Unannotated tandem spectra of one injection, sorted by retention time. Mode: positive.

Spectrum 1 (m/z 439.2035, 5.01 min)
#peak_mz	Abund (%)
145.0765	7.9
157.0781	8.1
209.1137	7.2
251.1638	8.3
297.1736	6.0
319.1562	15.1
376.3103	14.5
379.1801	100.0
380.1826	27.6
439.2028	51.7

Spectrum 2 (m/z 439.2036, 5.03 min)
#peak_mz	Abund (%)
145.0764	4.1
157.0778	5.4
319.1555	7.0
376.3111	4.2
377.1998	7.8
379.1805	100.0
380.1841	24.5
381.1896	4.8
437.2255	4.3
439.2042	56.1

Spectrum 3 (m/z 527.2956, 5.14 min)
#peak_mz	Abund (%)
465.2579	3.8
467.2725	100.0
468.2761	31.6
469.2792	5.1
525.2807	8.6
527.2953	15.7

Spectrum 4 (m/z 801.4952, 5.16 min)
#peak_mz	Abund (%)
339.1837	1.4
397.3359	1.0
415.3475	2.4
439.2042	1.3
441.2196	1.1
485.2845	20.1
486.2882	6.0
487.2888	1.2
799.4807	2.7
801.4950	100.0

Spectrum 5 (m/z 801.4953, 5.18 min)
#peak_mz	Abund (%)
339.1842	1.7
439.2050	1.4
441.2212	3.0
467.2766	1.2
485.2841	23.7
486.2872	7.9
487.2924	1.8
783.4820	1.3
799.4802	4.6
801.4946	100.0

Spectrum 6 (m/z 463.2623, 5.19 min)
#peak_mz	Abund (%)
121.0722	8.2
343.2162	49.2
344.2195	13.1
403.2388	100.0
404.1882	10.2
404.2410	28.5
461.1822	9.9
461.2419	11.0
461.2852	26.9
463.2621	64.9

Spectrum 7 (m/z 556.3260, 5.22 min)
#peak_mz	Abund (%)
239.2210	8.5
313.2623	14.2
372.2796	13.7
432.3041	42.9
433.3069	13.2
436.2801	26.2
437.2842	8.3
496.3038	100.0
497.3074	30.0
556.3256	40.7

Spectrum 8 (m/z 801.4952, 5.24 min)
#peak_mz	Abund (%)
327.2202	2.7
399.2076	2.7
439.2043	3.5
467.2725	4.8
468.2795	3.6
485.2838	41.9
486.2878	12.8
783.4842	4.4
799.4781	8.2
801.4944	100.0

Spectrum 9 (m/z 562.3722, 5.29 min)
#peak_mz	Abund (%)
86.0629	1.1
104.0762	50.0
105.0794	3.1
132.0750	21.2
133.0783	1.8
178.0856	7.0
179.0894	0.6
234.1158	0.5
252.1289	1.3
562.3724	100.0

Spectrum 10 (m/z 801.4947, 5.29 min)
#peak_mz	Abund (%)
339.1831	0.9
399.2071	1.1
467.2713	1.3
483.2690	0.8
485.2843	14.2
486.2887	4.9
487.2934	0.9
783.4835	1.2
799.4783	3.1
801.4947	100.0

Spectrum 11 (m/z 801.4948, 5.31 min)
#peak_mz	Abund (%)
339.1828	1.3
467.2726	0.9
485.2843	16.6
486.2879	5.4
487.2914	1.1
783.4835	0.8
799.4811	1.4
801.4952	100.0

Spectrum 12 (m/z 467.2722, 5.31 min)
#peak_mz	Abund (%)
137.0330	2.9
194.1070	5.7
195.1111	0.9
262.1775	2.7
319.2137	14.7
320.2169	3.1
331.2133	0.8
404.2444	0.7
465.2564	1.8
467.2727	100.0

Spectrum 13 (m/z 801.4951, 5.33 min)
#peak_mz	Abund (%)
339.1851	1.6
381.1974	0.7
468.2822	0.7
485.2848	25.0
486.2881	7.6
487.2914	1.4
783.4838	1.2
784.4863	0.6
799.4767	1.2
801.4954	100.0

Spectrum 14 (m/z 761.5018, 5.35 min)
#peak_mz	Abund (%)
175.0536	35.4
381.1957	27.2
382.1996	20.8
385.2266	9.5
387.2419	11.1
399.2078	100.0
400.2110	80.3
401.2160	21.3
433.2320	11.2
707.4692	12.6

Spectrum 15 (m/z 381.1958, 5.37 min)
#peak_mz	Abund (%)
93.0372	26.3
105.0399	24.3
107.0551	24.7
119.0567	25.0
133.0749	27.3
145.0757	34.6
147.0909	27.6
159.0932	22.7
169.0789	28.6
381.1974	100.0

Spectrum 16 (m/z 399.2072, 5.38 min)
#peak_mz	Abund (%)
121.0727	0.6
133.0737	0.5
339.1832	24.3
340.1865	4.8
341.1914	0.9
357.1926	0.5
397.1907	0.6
399.2072	100.0

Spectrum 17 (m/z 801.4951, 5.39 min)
#peak_mz	Abund (%)
339.1831	1.2
399.2075	0.6
467.2719	0.7
468.2804	0.9
485.2846	26.3
486.2881	7.6
487.2909	1.3
783.4848	1.8
784.4901	1.1
801.4956	100.0

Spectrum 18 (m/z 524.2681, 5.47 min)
#peak_mz	Abund (%)
99.0127	50.5
184.0527	10.9
262.2020	13.9
298.1812	37.9
299.1849	8.7
300.1779	11.8
396.2223	7.7
426.2280	100.0
427.2309	27.5
428.2253	40.2

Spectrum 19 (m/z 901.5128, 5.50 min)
#peak_mz	Abund (%)
525.2789	8.1
526.2832	2.3
585.3033	15.9
586.3063	5.9
587.3077	1.2
841.4902	7.6
842.4916	3.9
843.4973	1.6
883.5008	1.2
901.5117	100.0

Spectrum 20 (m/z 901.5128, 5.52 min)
#peak_mz	Abund (%)
525.2802	6.5
526.2846	1.9
543.2899	1.0
585.3032	16.1
586.3063	5.9
587.3094	1.2
841.4910	5.8
842.4955	3.5
843.4970	1.1
901.5126	100.0

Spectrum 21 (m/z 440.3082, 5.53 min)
#peak_mz	Abund (%)
154.9865	7.6
266.2700	100.0
267.2748	19.1
284.2820	28.1
364.2524	10.2
374.2946	13.4
381.1963	16.5
383.2149	8.5
420.2848	6.6
438.2935	13.2

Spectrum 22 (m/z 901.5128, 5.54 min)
#peak_mz	Abund (%)
525.2804	7.4
526.2828	2.2
543.2943	1.7
585.3031	18.5
586.3074	5.9
587.3094	1.6
841.4916	7.8
842.4958	4.0
843.4937	1.2
901.5126	100.0

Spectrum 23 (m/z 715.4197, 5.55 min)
#peak_mz	Abund (%)
253.1802	5.5
281.1767	2.1
299.1889	5.3
339.1837	4.6
359.2113	1.9
381.1956	2.2
399.2077	20.3
400.2117	4.8
713.4031	1.9
715.4203	100.0

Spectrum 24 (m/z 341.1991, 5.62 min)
#peak_mz	Abund (%)
72.0448	0.8
114.0620	3.3
198.2018	4.5
240.2527	17.4
241.2561	2.2
282.2661	8.4
283.2699	1.5
299.2939	8.9
300.2960	1.8
341.1989	100.0

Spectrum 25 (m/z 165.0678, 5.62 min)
#peak_mz	Abund (%)
79.0196	14.4
91.0214	36.1
104.0305	11.6
107.0187	100.0
109.0711	16.3
119.0572	31.7
121.0366	21.4
122.0442	87.7
137.0700	66.2
165.0680	56.9

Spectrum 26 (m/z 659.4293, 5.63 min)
#peak_mz	Abund (%)
339.1834	2.6
340.1871	1.5
341.1993	100.0
342.2026	21.8
343.2099	3.6
357.1952	1.9
359.2103	1.5
656.4011	10.8
657.4064	4.3

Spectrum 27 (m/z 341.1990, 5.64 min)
#peak_mz	Abund (%)
114.0618	9.2
198.2025	10.9
240.2527	41.8
241.2560	5.8
282.2663	20.0
283.2685	3.1
299.2943	25.2
300.2973	3.1
339.1823	6.1
341.1992	100.0

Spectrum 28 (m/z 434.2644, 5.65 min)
#peak_mz	Abund (%)
130.0025	5.5
152.0440	3.4
166.0610	15.1
234.1299	19.9
235.1351	4.1
302.1972	7.1
370.2635	45.8
371.2674	10.7
419.2403	4.3
434.2640	100.0

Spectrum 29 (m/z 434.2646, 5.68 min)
#peak_mz	Abund (%)
166.0604	16.6
234.1305	17.9
302.1991	8.2
370.2639	50.3
371.2122	4.6
371.2651	11.6
419.2396	4.3
431.2709	5.1
432.2245	17.9
434.2644	100.0

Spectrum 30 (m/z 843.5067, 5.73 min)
#peak_mz	Abund (%)
339.1841	1.3
467.2725	1.6
485.3312	1.2
527.2963	18.4
528.3007	6.2
529.3015	1.3
783.4839	1.3
784.4879	0.6
841.4911	1.6
843.5064	100.0

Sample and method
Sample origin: Sarcophyton glaucum
Acquired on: maXis
Run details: latitude and longitude as deposited: 7.27 N, 134.53 E; strain: S. glaucum clade F; extract: dichloromethane-methanol (1:1); method: C18 reverse phase, ESI positive, maXis; material: soft coral crude extract; setting: Short Drop-Off
Study: Sarcophyton coral samples from Palau
Repository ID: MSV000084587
